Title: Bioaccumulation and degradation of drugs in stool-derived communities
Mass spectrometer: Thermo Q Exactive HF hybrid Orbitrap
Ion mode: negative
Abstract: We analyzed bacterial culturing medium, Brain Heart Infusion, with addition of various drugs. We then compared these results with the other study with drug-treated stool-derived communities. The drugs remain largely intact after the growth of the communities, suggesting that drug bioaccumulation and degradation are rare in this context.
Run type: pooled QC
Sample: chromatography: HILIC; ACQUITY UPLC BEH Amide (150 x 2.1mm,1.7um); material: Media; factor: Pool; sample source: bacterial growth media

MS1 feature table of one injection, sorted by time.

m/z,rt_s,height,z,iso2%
522.231,160,5.2e5,-,-
458.188,160,5.2e5,-,-
284.045,160,4.6e5,-,-
375.189,160,4.4e5,-,-
357.251,160,4.3e5,-,-
283.152,160,4.3e5,-,-
314.100,160,4.2e5,-,-
313.115,160,4.1e5,-,-
417.200,160,3.8e5,-,-
131.045,160,3.7e5,-,-
486.258,160,3.5e5,-,-
431.215,160,3.4e5,-,-
338.136,160,3.2e5,-,-
114.055,160,2.7e5,-,-
245.046,160,2.7e5,-,-
218.103,160,2.5e5,-,-
243.018,160,2.5e5,-,-
398.204,160,2.4e5,-,-
267.072,160,2.3e5,-,-
234.062,160,2.0e5,-,-
326.124,160,1.8e5,-,-
490.166,160,1.7e5,-,-
154.998,160,1.6e5,-,-
447.210,160,1.6e5,-,-
504.148,161,1.2e6,-,-
345.104,161,1.2e6,-,-
525.232,161,1.1e6,-,-
129.018,161,1.0e6,-,-
544.263,161,9.4e5,-,-
560.240,161,8.1e5,-,-
155.046,161,7.5e5,-,-
130.050,161,6.7e5,-,-
371.266,161,6.7e5,-,-
446.142,161,5.1e5,-,-
498.231,161,4.4e5,-,-
484.215,161,4.2e5,-,-
261.088,161,2.9e5,-,-
298.070,161,2.8e5,-,-
456.247,161,2.6e5,-,-
472.242,161,2.1e5,-,-
392.118,161,1.8e5,-,-
354.105,161,1.5e5,-,-
272.089,161,1.5e5,-,-
164.071,161,1.2e6,1,-
263.071,161,8.7e5,-,-
358.125,161,5.2e5,-,-
744.341,161,3.7e5,-,-
289.141,161,3.7e5,-,-
507.231,161,2.6e5,-,-
61.032,161,1.5e5,-,-
495.258,162,4.0e5,-,-
339.033,162,1.5e6,1,-
421.183,162,1.2e6,-,-
435.188,162,1.1e6,1,-
315.168,162,1.1e6,-,-
526.216,162,1.0e6,1,-
186.038,162,6.5e5,-,-
190.279,162,4.1e5,-,-
191.764,162,3.8e5,-,-
202.997,162,3.4e5,-,-
292.140,162,2.8e5,-,-
457.231,162,2.3e5,-,-
173.056,162,1.5e5,-,-
358.173,162,1.4e5,-,-
226.039,163,1.1e6,-,-
72.008,163,9.3e5,-,-
267.099,163,8.4e5,1,-
753.380,163,8.0e5,1,-
259.091,163,7.2e5,-,-
298.114,163,6.8e5,-,-
317.136,163,4.7e5,-,-
663.301,163,4.5e5,-,-
210.991,163,3.1e5,-,-
258.979,163,2.7e5,-,-
262.057,163,2.7e5,-,-
201.099,163,2.6e5,-,-
574.273,163,2.6e5,-,-
389.205,163,2.1e5,-,-
458.226,163,2.0e5,-,-
359.108,163,1.8e5,-,-
246.111,163,1.7e5,-,-
260.114,163,1.7e5,-,-
233.930,163,1.7e5,-,-
118.412,163,1.6e5,-,-
300.084,163,1.6e5,-,-
117.690,163,1.6e5,-,-
341.183,163,1.6e5,-,-
94.980,163,1.2e6,-,-
628.311,163,1.2e6,1,-
256.130,163,1.2e6,-,-
170.990,163,1.1e6,-,-
309.109,163,1.1e6,-,-
171.077,163,8.1e5,-,-
476.153,163,6.8e5,-,-
331.162,163,5.8e5,-,-
379.173,163,5.5e5,-,-
119.047,163,4.1e5,-,-
459.210,163,3.7e5,-,-
140.966,163,3.0e5,-,-
372.105,163,3.0e5,-,-
216.051,163,2.6e5,-,-
294.110,163,2.6e5,-,-
313.152,163,2.4e5,-,-
242.114,163,1.6e5,-,-
613.267,163,1.5e6,1,-
295.093,163,1.2e6,-,-
369.043,163,1.1e6,-,-
182.057,163,6.9e5,-,-
366.131,163,3.1e5,-,-
380.146,163,2.7e5,-,-
266.078,163,2.5e5,-,-
470.189,163,2.5e5,-,-
115.087,163,1.9e5,-,-
372.189,163,1.5e5,-,-
811.423,164,7.8e5,1,-
288.120,164,6.8e5,-,-
385.137,164,6.5e5,-,-
607.214,164,4.8e5,-,-
569.294,164,3.8e5,-,-
263.107,164,3.0e5,-,-
357.178,164,2.5e5,-,-
132.066,164,1.8e5,-,-
144.066,164,1.7e5,-,-
489.203,164,1.0e6,1,-
163.024,164,5.7e5,-,-
866.391,164,3.8e5,-,-
375.160,164,2.9e5,-,-
321.049,164,2.8e5,-,-
660.312,164,2.7e5,-,-
330.094,164,2.4e5,-,-
245.078,164,2.1e5,-,-
192.072,164,1.6e5,-,-
494.199,164,1.6e5,-,-
383.167,164,1.6e5,-,-
557.222,164,1.5e5,-,-
543.279,165,1.3e6,1,-
317.098,165,6.4e5,-,-
371.121,165,5.4e5,-,-
422.178,165,4.9e5,-,-
514.252,165,3.3e5,-,-
478.191,165,3.3e5,-,-
336.122,165,3.2e5,-,-
160.061,165,3.2e5,-,-
352.064,165,2.3e5,-,-
323.121,165,2.3e5,-,-
188.056,165,1.9e5,-,-
204.051,165,1.6e5,-,-
405.199,165,1.5e5,-,-
448.242,165,1.5e5,-,-
165.079,165,1.5e5,-,-
420.199,165,1.4e5,-,-
413.070,165,1.0e6,-,-
308.125,165,8.3e5,-,-
241.130,165,4.9e5,-,-
374.119,165,4.9e5,-,-
357.251,165,4.5e5,-,-
566.751,165,2.9e5,-,-
456.211,165,2.9e5,-,-
476.216,165,2.7e5,-,-
359.194,165,2.6e5,-,-
261.100,165,2.3e5,-,-
541.263,165,2.2e5,-,-
197.012,165,2.1e5,-,-
296.102,165,2.0e5,-,-
526.252,165,1.9e5,-,-
213.088,165,1.9e5,-,-
314.136,165,1.5e5,-,-
386.059,165,1.5e5,-,-
210.088,165,1.2e6,1,-
560.258,165,4.7e5,1,-
216.099,165,3.0e5,-,-
657.322,165,2.5e5,-,-
324.120,165,2.4e5,-,-
351.141,165,1.7e5,-,-
343.126,165,1.7e5,-,-
300.120,165,1.3e5,-,-
209.066,166,1.1e6,-,-
685.319,166,9.5e5,2,-
746.356,166,7.2e5,1,-
341.109,166,5.4e5,-,-
420.235,166,2.8e5,-,-
343.235,166,2.5e5,-,-
355.235,166,2.2e5,-,-
275.125,166,2.1e5,-,-
455.102,166,1.8e5,-,-
445.157,166,1.7e5,-,-
146.938,166,1.4e5,-,-
210.992,166,1.3e6,-,-
284.136,166,1.0e6,-,-
251.078,166,4.8e5,-,-
270.121,166,4.3e5,-,-
506.274,166,3.6e5,1,-
444.210,166,3.4e5,-,-
430.194,166,3.3e5,-,-
716.346,166,2.5e5,-,-
307.115,166,2.4e5,-,-
583.201,166,2.3e5,-,-
325.017,166,2.2e5,-,-
645.310,166,2.1e5,-,-
473.153,166,1.7e5,-,-
